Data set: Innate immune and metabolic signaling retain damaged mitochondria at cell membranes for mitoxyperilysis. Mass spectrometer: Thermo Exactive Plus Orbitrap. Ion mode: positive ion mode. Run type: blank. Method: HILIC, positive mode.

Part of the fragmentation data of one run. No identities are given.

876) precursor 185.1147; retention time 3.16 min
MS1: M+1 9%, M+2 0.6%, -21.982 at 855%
55.055, 142; 57.070, 83; 59.061, 103; 67.054, 91; 69.070, 225; 72.044, 113; 81.070, 139; 83.085, 131; 84.056, 116; 93.070, 89; 95.085, 147; 101.046, 111; 107.085, 219; 109.101, 104; 111.080, 104; 121.101, 151; 124.087, 84; 129.018, 220; 129.070, 87; 135.117, 175; 143.057, 113; 143.085, 119; 143.093, 99; 144.056, 92; 163.127, 97; 176.153, 102; 185.115, 10000

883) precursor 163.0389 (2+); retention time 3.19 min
54.034, 1392; 55.054, 249; 57.070, 547; 81.045, 1123; 89.060, 595; 91.054, 174; 95.049, 240; 101.096, 82; 107.070, 64; 121.028, 742; 122.071, 954; 136.087, 56; 163.039, 10000

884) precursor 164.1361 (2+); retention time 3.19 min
54.034, 3573; 55.037, 727; 55.055, 1085; 56.058, 920; 57.070, 4909; 58.073, 4038; 81.045, 1324; 89.060, 4245; 90.063, 2835; 91.054, 1025; 92.058, 726; 121.028, 2699; 122.032, 10000; 122.071, 934; 123.067, 785; 123.075, 1302; 147.066, 858; 147.080, 2904

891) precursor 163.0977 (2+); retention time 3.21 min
54.034, 3509; 55.054, 913; 57.070, 6971; 68.997, 1783; 81.045, 1696; 83.086, 784; 89.060, 6802; 91.054, 2590; 95.049, 888; 101.096, 938; 107.070, 912; 121.028, 10000; 122.072, 1683; 163.098, 1017

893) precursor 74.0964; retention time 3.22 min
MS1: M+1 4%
56.050, 168; 74.096, 10000

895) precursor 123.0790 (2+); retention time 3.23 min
82.053, 10000; 123.079, 593

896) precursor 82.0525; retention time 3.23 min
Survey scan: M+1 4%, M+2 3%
54.034, 3364; 55.038, 8906; 67.029, 958; 67.042, 720; 82.052, 10000

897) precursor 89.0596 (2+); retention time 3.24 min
51.970, 282; 54.972, 258; 58.029, 1124; 58.467, 227; 59.069, 229; 59.935, 223; 63.482, 257; 70.204, 253; 71.069, 443; 72.044, 2112; 89.060, 10000; 94.557, 230; 96.648, 252; 98.139, 312

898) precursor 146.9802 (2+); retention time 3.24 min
64.927, 1433; 82.938, 204; 105.954, 463; 123.964, 10000; 129.070, 1003

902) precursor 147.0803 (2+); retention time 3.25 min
64.927, 1300; 105.954, 424; 123.964, 10000; 129.070, 862; 147.080, 1071

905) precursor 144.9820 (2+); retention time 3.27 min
57.070, 308; 62.929, 1301; 89.060, 398; 103.955, 449; 121.966, 10000; 144.982, 247

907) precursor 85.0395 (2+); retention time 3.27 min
68.050, 143; 85.040, 10000

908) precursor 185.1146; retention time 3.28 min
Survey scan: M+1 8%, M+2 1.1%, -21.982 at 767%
56.936, 69; 69.070, 128; 77.052, 71; 107.086, 94; 114.092, 108; 126.111, 124; 139.171, 89; 185.115, 10000

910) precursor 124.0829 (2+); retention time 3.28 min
73.840, 1083; 82.052, 2909; 83.024, 2230; 83.056, 4586; 83.060, 10000

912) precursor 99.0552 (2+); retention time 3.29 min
54.034, 97; 55.037, 149; 55.055, 125; 56.050, 1899; 57.045, 2433; 58.029, 3000; 58.053, 373; 58.065, 1102; 59.061, 75; 68.049, 71; 70.065, 119; 71.049, 273; 71.060, 425; 72.044, 2130; 79.054, 121; 81.045, 245; 81.070, 444; 82.042, 201; 82.048, 1106; 82.065, 2094; 99.055, 10000

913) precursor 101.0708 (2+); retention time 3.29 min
55.055, 743; 56.050, 420; 57.070, 2739; 58.029, 378; 59.061, 10000; 60.045, 1183; 84.068, 267; 101.071, 1471

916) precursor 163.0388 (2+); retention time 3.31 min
54.034, 3801; 55.055, 562; 57.070, 1241; 72.136, 81; 81.045, 2986; 81.749, 77; 82.052, 81; 83.085, 84; 89.060, 994; 90.414, 84; 91.054, 93; 95.049, 94; 95.060, 87; 101.096, 150; 105.034, 84; 107.070, 373; 114.209, 77; 121.029, 640; 122.071, 2422; 123.079, 289; 136.087, 148; 140.082, 105; 163.039, 10000

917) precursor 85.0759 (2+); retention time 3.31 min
51.081, 310; 56.050, 426; 57.045, 874; 58.065, 563; 61.528, 315; 64.978, 325; 67.456, 296; 68.050, 5848; 75.498, 333; 85.076, 10000; 95.485, 375; 97.580, 357; 101.460, 338

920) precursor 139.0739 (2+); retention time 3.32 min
55.055, 358; 56.050, 1113; 57.021, 2001; 57.045, 511; 58.029, 1141; 68.997, 1705; 69.070, 515; 70.065, 324; 81.045, 637; 81.070, 395; 83.085, 370; 93.070, 634; 95.085, 501; 97.065, 508; 97.076, 977; 98.047, 10000; 98.071, 1058; 99.043, 289; 110.071, 279; 111.008, 1820; 112.087, 314; 121.101, 480; 122.071, 955; 139.074, 2842

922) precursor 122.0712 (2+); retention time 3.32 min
54.034, 869; 62.929, 291; 68.050, 158; 80.050, 65; 81.021, 217; 81.045, 1284; 82.053, 559; 95.060, 953; 105.045, 223; 107.073, 65; 122.071, 10000

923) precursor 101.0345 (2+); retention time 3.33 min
55.055, 969; 56.050, 491; 57.070, 3044; 58.029, 243; 59.061, 10000; 60.045, 1144; 84.068, 356; 101.035, 1072

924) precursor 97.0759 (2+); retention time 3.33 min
54.034, 123; 55.055, 251; 56.013, 298; 56.050, 3015; 57.058, 282; 68.050, 349; 69.045, 366; 69.070, 93; 70.065, 874; 79.054, 150; 80.049, 800; 82.053, 488; 97.076, 10000

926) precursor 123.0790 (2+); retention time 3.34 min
82.053, 10000; 123.080, 772

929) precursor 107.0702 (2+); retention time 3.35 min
56.050, 222; 66.034, 10000; 79.054, 247; 80.049, 237; 89.060, 1967

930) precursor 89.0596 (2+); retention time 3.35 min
51.532, 166; 51.817, 192; 58.029, 1855; 66.276, 178; 71.068, 845; 72.044, 2544; 81.450, 162; 82.210, 174; 84.787, 165; 89.060, 10000; 92.808, 163; 98.169, 186; 100.022, 171; 106.576, 190

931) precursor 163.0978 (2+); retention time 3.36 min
54.034, 10000; 55.054, 1247; 55.917, 250; 57.070, 3946; 80.034, 214; 81.045, 7905; 82.052, 332; 83.085, 352; 88.061, 217; 89.060, 4540; 91.054, 481; 91.623, 258; 95.049, 350; 101.096, 494; 107.070, 409; 107.309, 237; 108.486, 229; 113.095, 210; 121.028, 2699; 122.071, 6170; 123.079, 749; 125.782, 266; 136.087, 537; 136.956, 229; 140.082, 311; 163.098, 5321; 169.705, 227; 180.042, 237

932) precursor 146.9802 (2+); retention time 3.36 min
64.927, 1335; 105.045, 226; 105.954, 396; 123.964, 10000; 129.070, 504; 146.980, 224

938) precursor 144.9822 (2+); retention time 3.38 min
62.929, 1282; 103.955, 440; 121.966, 10000; 144.982, 275

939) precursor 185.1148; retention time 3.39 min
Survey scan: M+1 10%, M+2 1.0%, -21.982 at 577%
53.942, 73; 68.997, 101; 72.044, 76; 81.070, 111; 93.070, 85; 95.086, 107; 97.065, 131; 107.085, 119; 111.117, 107; 114.091, 102; 121.101, 100; 126.111, 115; 129.884, 77; 135.079, 75; 139.076, 101; 154.056, 82; 167.106, 108; 185.115, 10000

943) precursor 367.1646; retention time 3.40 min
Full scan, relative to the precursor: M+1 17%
59.061, 7803; 197.060, 10000
